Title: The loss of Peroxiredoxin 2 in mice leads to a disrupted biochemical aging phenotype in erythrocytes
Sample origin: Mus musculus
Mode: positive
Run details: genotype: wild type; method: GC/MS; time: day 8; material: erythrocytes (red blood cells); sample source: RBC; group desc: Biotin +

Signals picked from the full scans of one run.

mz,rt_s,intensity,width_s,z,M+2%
430.2,1060,7.6e4,4,-,-
354.6,1060,9.5e4,2,-,-
415.7,1060,6.2e4,2,-,-
146.7,1061,2.4e5,4,-,-
324.6,1061,1.3e5,2,-,-
204.3,1061,9.0e4,3,-,-
118.7,1061,6.9e4,4,-,-
190.6,1061,2.2e5,1,-,-
146.0,1061,8.5e4,2,-,-
357.0,1061,7.7e4,2,-,-
219.1,1061,7.5e4,6,-,-
178.1,1061,6.5e4,2,-,-
132.1,1061,9.5e4,2,-,-
132.8,1062,1.5e5,2,-,-
203.9,1062,6.6e4,1,-,-
204.5,1062,1.2e5,3,-,-
328.0,1062,7.3e4,3,-,-
179.1,1062,6.7e4,3,-,-
266.2,1062,8.7e4,3,-,-
401.1,1062,7.8e4,3,-,-
118.3,1062,6.5e4,2,-,-
72.1,1062,1.8e5,4,-,-
415.1,1062,1.0e5,3,-,-
177.1,1063,1.6e5,2,-,-
192.7,1063,1.6e5,2,-,-
328.2,1063,7.5e4,5,-,-
97.1,1063,6.7e4,1,-,-
278.9,1063,6.1e4,3,-,-
340.4,1063,1.7e5,3,-,-
355.9,1064,6.9e4,3,-,-
415.4,1064,6.8e4,3,-,-
356.2,1065,1.3e5,2,-,-
116.8,1065,8.1e4,6,-,-
253.2,1065,7.5e4,3,-,-
118.8,1065,7.4e4,2,-,-
266.7,1065,1.1e5,2,-,-
194.1,1065,1.0e5,7,-,-
339.2,1065,7.2e4,3,-,-
329.0,1065,6.5e4,2,-,-
204.5,1066,8.9e4,2,-,-
203.1,1066,6.6e4,3,-,-
220.9,1066,1.9e5,1,-,-
238.9,1066,7.0e4,3,-,-
251.1,1067,1.3e5,2,-,-
131.2,1067,8.0e4,2,-,-
222.2,1067,6.7e4,2,-,-
205.5,1067,2.0e5,3,-,-
278.3,1067,6.4e4,1,-,-
339.5,1067,8.0e4,4,-,-
284.0,1067,7.0e4,2,-,-
146.3,1068,1.1e5,8,-,-
119.1,1068,8.5e4,3,-,-
401.1,1068,7.7e4,2,-,-
96.9,1068,7.5e4,1,-,-
146.1,1068,1.2e5,2,-,-
329.2,1068,6.9e4,1,-,-
279.3,1069,1.0e5,2,-,-
328.9,1069,7.1e4,8,1,-
327.2,1069,1.4e5,3,-,-
163.1,1069,8.8e4,3,-,-
81.2,1069,7.1e4,1,-,-
176.7,1069,7.6e4,3,-,-
503.1,1069,6.6e4,2,-,-
356.2,1069,9.4e4,5,-,-
269.1,1069,8.1e4,2,-,-
117.1,1069,7.5e4,1,-,-
103.1,1069,7.1e4,2,-,-
190.4,1069,6.8e4,1,-,-
196.1,1069,6.4e4,2,-,-
219.1,1070,7.9e4,2,-,-
134.0,1070,7.0e4,4,-,-
340.3,1070,1.2e5,6,-,-
325.9,1070,9.8e4,2,-,-
430.1,1070,1.1e5,6,-,-
430.5,1071,7.9e4,2,-,-
120.9,1071,6.1e4,2,-,-
210.1,1071,6.9e4,5,-,-
135.2,1071,1.2e5,4,-,-
253.1,1071,9.2e4,4,-,-
239.1,1071,7.0e4,1,1,-
398.9,1071,6.2e4,1,-,-
279.9,1072,1.4e5,7,-,-
72.0,1072,1.2e5,3,-,-
195.2,1072,6.4e4,3,-,-
340.6,1072,1.9e5,2,-,-
354.9,1073,1.7e5,2,-,-
295.0,1073,6.7e4,3,1,-
97.4,1073,6.6e4,2,-,-
95.3,1073,6.3e4,3,-,-
203.2,1073,6.9e4,7,-,-
131.1,1073,6.3e4,2,-,-
328.0,1074,1.0e5,2,-,-
132.4,1074,9.8e4,1,-,-
103.0,1074,7.6e4,4,-,-
313.1,1074,7.1e4,3,-,-
205.6,1074,1.4e5,3,-,-
311.3,1074,7.5e4,1,-,-
249.6,1074,6.8e4,2,-,-
324.0,1074,6.6e4,2,-,-
91.1,1075,6.5e4,2,-,-
192.2,1075,1.3e5,6,-,-
249.1,1075,1.2e5,3,-,-
239.0,1075,6.9e4,3,-,-
222.1,1075,6.7e4,3,-,-
327.0,1075,2.1e5,11,-,-
189.3,1075,8.4e4,1,-,-
190.2,1075,8.1e4,7,-,-
326.1,1076,1.2e5,1,-,-
204.5,1076,1.1e5,6,-,-
179.1,1076,1.0e5,1,-,-
268.1,1076,9.4e4,3,-,-
253.2,1076,7.5e4,2,-,-
70.2,1076,6.5e4,1,-,-
385.1,1076,6.3e4,3,-,-
280.4,1076,1.5e5,2,-,-
96.7,1077,9.4e4,1,-,-
204.1,1077,7.9e4,2,-,-
75.4,1077,7.3e4,2,-,-
72.3,1077,2.6e5,1,-,-
340.0,1077,7.6e4,3,-,-
178.0,1077,7.2e4,2,-,-
340.5,1078,1.4e5,3,-,-
117.1,1078,8.7e4,1,-,-
71.8,1078,7.2e4,2,-,-
428.6,1078,7.2e4,2,-,-
219.1,1078,7.0e4,3,-,-
103.0,1078,6.8e4,1,-,-
266.2,1078,1.0e5,2,-,-
197.1,1078,7.9e4,4,-,-
194.1,1079,8.5e4,2,-,-
295.1,1079,7.3e4,2,1,-
327.5,1079,1.3e5,1,-,-
431.2,1079,7.6e4,3,-,-
313.1,1079,7.2e4,2,-,-
415.0,1080,6.3e4,3,-,-
280.5,1080,2.1e5,2,-,-
430.4,1080,8.6e4,2,-,-
503.1,1080,6.6e4,3,-,-
428.4,1081,9.7e4,2,-,-
